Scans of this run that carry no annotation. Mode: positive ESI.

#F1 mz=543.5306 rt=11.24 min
125.1349;50 205.0421;48 226.9477;73 414.3724;57 485.4086;70 486.2390;51 486.4059;49 541.3585;68 541.4458;75 541.5012;100

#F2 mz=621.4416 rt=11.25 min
158.9619;92 179.1080;49 211.0940;49 226.9533;100 237.1112;49 283.3285;51 329.2176;51 377.1875;53 604.7036;49 619.3987;73

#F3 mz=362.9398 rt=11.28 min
151.0442;13 158.9642;100 165.0879;19 191.0659;17 200.8451;12 226.9513;38 293.1725;16 361.1916;55 361.2267;64 361.2688;84

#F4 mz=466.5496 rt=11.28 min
127.0454;26 242.2822;38 252.1271;26 260.0290;26 269.1096;29 279.1536;28 377.2041;27 463.2885;31 464.3063;100 464.3429;44

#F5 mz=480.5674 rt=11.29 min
159.1138;50 205.0842;57 235.1361;54 254.2810;100 329.3683;52 391.0831;53 437.9661;55 477.2627;66 477.3057;75 478.2260;53

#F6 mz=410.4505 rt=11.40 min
99.9409;18 123.0422;12 149.1308;12 158.0094;12 158.1529;100 224.1322;12 230.1193;13 280.2968;12 315.0089;12 324.3753;14

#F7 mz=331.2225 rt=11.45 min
102.9723;81 119.0875;84 121.9630;65 123.0814;91 147.0337;63 157.0979;84 240.2748;100 253.1413;63 259.1811;88 277.1441;70

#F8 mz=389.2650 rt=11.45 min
145.0230;47 161.0996;46 184.1166;62 209.1302;49 221.1126;51 251.1218;48 303.1966;53 319.2291;76 331.2119;100 347.1786;71

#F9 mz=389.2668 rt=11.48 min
72.0135;62 149.0194;58 220.1045;52 222.1615;46 232.1048;49 255.1561;49 263.1761;58 334.1343;48 345.1641;50 387.2429;100

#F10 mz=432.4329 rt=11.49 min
90.9809;14 123.0406;19 158.9642;100 226.9502;35 235.1251;23 291.1192;14 311.2964;17 317.2044;13 363.2546;14 373.2056;22

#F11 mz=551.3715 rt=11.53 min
226.2506;75 254.2878;68 355.1458;53 464.5157;100 482.5232;93 534.5640;55 548.5587;51 549.3232;60 549.3336;65 549.3531;57

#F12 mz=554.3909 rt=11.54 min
226.9496;80 254.2837;55 282.3134;72 493.5567;42 516.5078;62 534.5759;48 551.3101;37 551.3519;100 552.3627;43 552.6046;73

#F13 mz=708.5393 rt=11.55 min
226.9529;72 447.9142;30 551.3259;50 607.3912;100 608.3903;31 663.4473;48 664.4515;34 671.3598;34 705.4069;36 705.4633;34

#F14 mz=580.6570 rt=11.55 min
158.9646;46 226.9494;67 251.1197;48 254.2801;64 279.1301;36 282.3179;100 284.2902;58 351.1739;42 492.5464;44 577.3748;49

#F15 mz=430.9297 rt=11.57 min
158.9629;100 159.0986;22 226.9477;34 228.0242;22 275.1571;23 345.2543;23 361.2031;23 397.2232;23 417.3132;22 428.4582;23

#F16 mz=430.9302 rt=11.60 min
63.9903;33 90.9734;33 131.0812;33 139.0843;33 152.1516;31 158.9616;100 279.1531;31 311.2769;31 429.2929;37 429.3267;44

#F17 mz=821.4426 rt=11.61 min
157.0934;16 161.1064;36 162.1097;9 162.1308;11 163.1190;13 164.1414;12 685.4330;100 686.4324;55 687.4375;16 758.5134;9

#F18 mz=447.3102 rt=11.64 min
95.0338;30 158.9598;41 175.0290;32 221.1140;30 363.2189;32 373.2330;32 445.2751;54 445.3241;37 445.3330;41 445.3667;100

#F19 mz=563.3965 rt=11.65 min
158.9635;24 226.9501;100 229.1832;12 282.3147;10 294.9441;13 362.9345;13 441.4261;11 560.4148;17 561.3775;27 561.4565;25

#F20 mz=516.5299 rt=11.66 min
132.9941;73 163.1138;67 226.9498;79 243.9316;65 245.0801;68 249.1066;100 271.2014;63 313.9959;65 395.2487;70 432.3181;68

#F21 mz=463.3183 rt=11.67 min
123.0426;87 134.0912;48 165.0924;46 281.1739;45 309.1556;62 329.1650;58 337.1747;72 389.3040;46 461.2834;100 461.3321;67

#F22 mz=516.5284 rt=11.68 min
107.9667;75 158.9652;100 221.7641;55 226.9540;57 235.0920;45 345.1677;47 429.3710;64 499.3679;51 514.3888;60 514.5338;76

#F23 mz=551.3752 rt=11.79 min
223.1462;56 256.2670;88 268.3015;64 282.3129;91 492.5487;52 506.9323;54 548.3331;74 548.4243;52 549.2925;53 549.3527;100

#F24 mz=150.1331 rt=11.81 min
105.0465;37 119.0581;53 120.0841;49 122.0638;35 126.0809;44 133.0758;100 134.0831;48 134.0989;72 135.1024;68 136.1107;38

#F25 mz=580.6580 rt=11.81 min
226.9525;80 240.2771;32 254.2819;72 271.3258;33 282.3143;63 344.2208;29 492.5529;100 577.3546;30 578.6117;34 580.6511;42

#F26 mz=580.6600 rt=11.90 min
226.9468;38 240.2640;29 242.9181;30 254.2829;100 255.2886;35 282.3124;56 284.2917;27 492.5427;62 493.5481;31 577.3792;27

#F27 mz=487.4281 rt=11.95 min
158.9629;93 231.1712;53 240.2649;46 277.1732;44 330.2085;43 417.2959;75 427.2504;60 427.2792;57 485.2870;58 485.3943;100

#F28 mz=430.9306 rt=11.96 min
90.9746;28 123.1171;18 158.9637;100 226.9499;25 267.2073;21 295.1503;16 363.2127;16 373.2337;25 429.2723;15 429.3107;14

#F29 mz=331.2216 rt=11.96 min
123.0774;87 134.0957;84 159.9794;85 173.0079;65 179.1030;100 255.1649;76 261.1257;89 273.1089;69 273.1583;91 329.1964;67

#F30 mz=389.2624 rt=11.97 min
150.0290;45 163.1035;44 169.0929;47 179.1030;44 184.8919;55 260.8427;46 291.1496;53 303.2337;44 342.1927;44 387.2382;100

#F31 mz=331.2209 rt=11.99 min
107.0816;56 121.1063;78 125.0142;61 135.1249;61 145.0985;56 151.0734;58 193.0964;100 212.9973;56 232.1089;61 240.2635;56

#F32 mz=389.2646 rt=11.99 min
121.0953;43 123.0922;45 131.9624;48 178.9854;44 187.0297;43 223.0833;47 231.0973;43 275.1585;62 332.2279;52 387.2340;100

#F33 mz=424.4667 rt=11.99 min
121.0975;85 132.0790;89 140.1286;89 155.0997;84 172.1689;82 181.1107;98 184.0880;84 237.1086;96 325.1589;85 355.1874;100

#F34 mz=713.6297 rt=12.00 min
226.9508;95 243.9408;87 335.1438;79 381.8799;64 389.2310;85 543.5056;92 711.4973;83 711.5463;87 711.6165;100 711.7027;70

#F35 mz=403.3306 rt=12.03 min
135.0003;56 164.0831;61 174.1323;64 179.0997;55 231.1065;58 266.1112;62 291.2200;61 331.2099;84 401.2628;100 401.3030;84

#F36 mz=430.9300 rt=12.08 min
122.1008;25 137.0710;24 158.9640;100 201.0513;22 226.9561;28 285.3164;23 361.2645;28 371.2236;28 429.2639;36 429.2961;34

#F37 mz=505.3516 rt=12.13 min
123.0445;56 249.1494;66 268.7637;61 279.1271;79 333.2848;55 371.1712;88 401.3003;63 503.2575;65 503.2932;92 503.4093;100

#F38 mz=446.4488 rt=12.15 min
158.9688;89 178.9893;86 179.1026;56 188.9784;59 205.1245;56 235.1296;77 291.2101;66 389.2689;100 399.2449;58 400.2482;63

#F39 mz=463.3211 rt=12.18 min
199.0922;26 207.0792;27 313.0720;29 403.2655;31 403.3134;26 460.2813;25 460.3590;41 461.2854;100 461.3151;37 461.3506;29

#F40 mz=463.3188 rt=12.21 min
158.9582;45 191.0663;36 249.1838;35 319.2037;45 319.2286;44 322.3478;36 461.2441;63 461.2864;100 461.3284;44 461.3566;73

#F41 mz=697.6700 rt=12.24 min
133.0715;13 226.9502;100 287.1177;12 310.1339;12 362.9285;16 401.2844;17 463.2805;13 631.3733;15 694.4337;14 695.5942;35

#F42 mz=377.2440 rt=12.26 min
94.0621;23 109.0989;30 219.0999;24 232.1363;25 257.1163;26 281.9070;29 317.1479;30 357.2047;27 375.1650;25 375.2401;100

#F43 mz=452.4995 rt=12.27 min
102.0891;26 121.1089;20 200.2010;28 226.2523;42 228.2319;100 254.2845;74 256.2626;63 319.1987;22 436.4890;26 450.2798;25

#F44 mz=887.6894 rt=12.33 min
158.9682;25 226.9466;100 251.1294;27 283.9829;29 362.9197;31 430.9122;41 512.3325;26 522.5950;76 562.3743;29 717.3909;32

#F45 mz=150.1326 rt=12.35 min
77.0922;30 93.0457;27 93.0669;29 120.0783;65 121.0736;31 133.0779;70 134.0939;27 135.1046;100 137.0802;30 148.0989;37

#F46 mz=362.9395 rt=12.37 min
125.0209;16 158.9623;100 226.9505;44 249.1806;19 301.1424;16 303.1629;18 345.1740;19 361.2275;71 361.2663;95 361.3087;19

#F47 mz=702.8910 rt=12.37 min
158.9635;16 226.9495;100 227.9514;11 294.9362;21 325.0729;8 362.9265;29 363.9320;8 430.9185;26 587.5010;9 700.5252;9

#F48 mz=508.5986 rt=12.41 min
254.2852;58 255.2917;33 256.2608;40 282.3148;33 371.1628;58 464.5210;89 465.5129;38 505.3334;93 506.3389;100 506.5230;35

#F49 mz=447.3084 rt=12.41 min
106.9561;25 156.1804;28 189.0090;24 190.9843;24 252.0898;24 319.1904;32 361.2699;27 370.8113;24 445.2671;28 445.3254;100

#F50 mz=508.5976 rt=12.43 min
226.2516;37 254.2840;100 256.2542;37 353.1938;30 371.1638;32 464.5209;48 505.3293;98 505.5248;37 506.3400;71 507.0654;32

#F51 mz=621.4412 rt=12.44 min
216.9236;71 219.0604;44 226.9523;80 256.2651;44 271.0120;44 282.3165;44 434.8882;61 538.5961;45 551.3971;44 619.4105;100

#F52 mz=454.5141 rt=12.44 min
123.0976;45 123.9670;50 226.2491;68 229.2391;46 258.2846;74 268.2177;48 294.3277;45 378.2511;50 414.3053;47 452.4829;100

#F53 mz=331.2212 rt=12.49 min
97.0644;77 153.8582;78 165.1633;61 187.0219;69 193.0829;64 225.0411;69 229.0418;61 263.1195;67 329.1917;100 329.2183;66

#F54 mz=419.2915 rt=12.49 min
118.8414;72 158.9595;65 193.0847;52 223.1075;49 249.1213;61 293.1807;51 345.1915;52 417.1826;58 417.2416;100 417.2901;95

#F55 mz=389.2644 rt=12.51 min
195.0961;21 196.1065;20 203.1053;21 300.1352;21 319.2148;21 331.2653;21 387.1716;20 387.2181;100 387.2293;63 387.2398;29

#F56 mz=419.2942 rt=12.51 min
193.0802;78 293.1319;74 329.1917;61 333.2057;68 361.2341;80 373.2009;61 401.2993;60 417.2610;100 417.2930;64 417.3336;72

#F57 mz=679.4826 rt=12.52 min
226.9525;95 362.9271;61 383.2236;55 495.2700;54 551.3248;56 606.2696;56 607.4235;83 618.9498;60 676.7748;98 677.4445;100

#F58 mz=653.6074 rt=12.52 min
158.9622;52 175.9651;33 181.1968;31 226.9504;100 242.9338;31 243.9408;46 585.5606;30 597.5143;28 651.4770;28 651.5687;57

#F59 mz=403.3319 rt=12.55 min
90.9786;65 109.1017;61 110.1019;77 139.0760;74 278.1486;67 291.1297;67 305.1852;67 307.9418;74 345.2431;100 401.2962;90

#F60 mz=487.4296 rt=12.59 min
158.9626;100 200.1049;57 205.1166;62 226.9529;84 237.1407;58 374.2544;58 402.9386;60 485.2907;80 485.3330;74 485.3956;80

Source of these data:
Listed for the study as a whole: Acropora, Porites
Instrument: maXis
Setting: Vostok island
Extract: 70% methanol
Transect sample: C
Material: coral or algae tissue disc
Method: maXis qTOF positive mode
Title: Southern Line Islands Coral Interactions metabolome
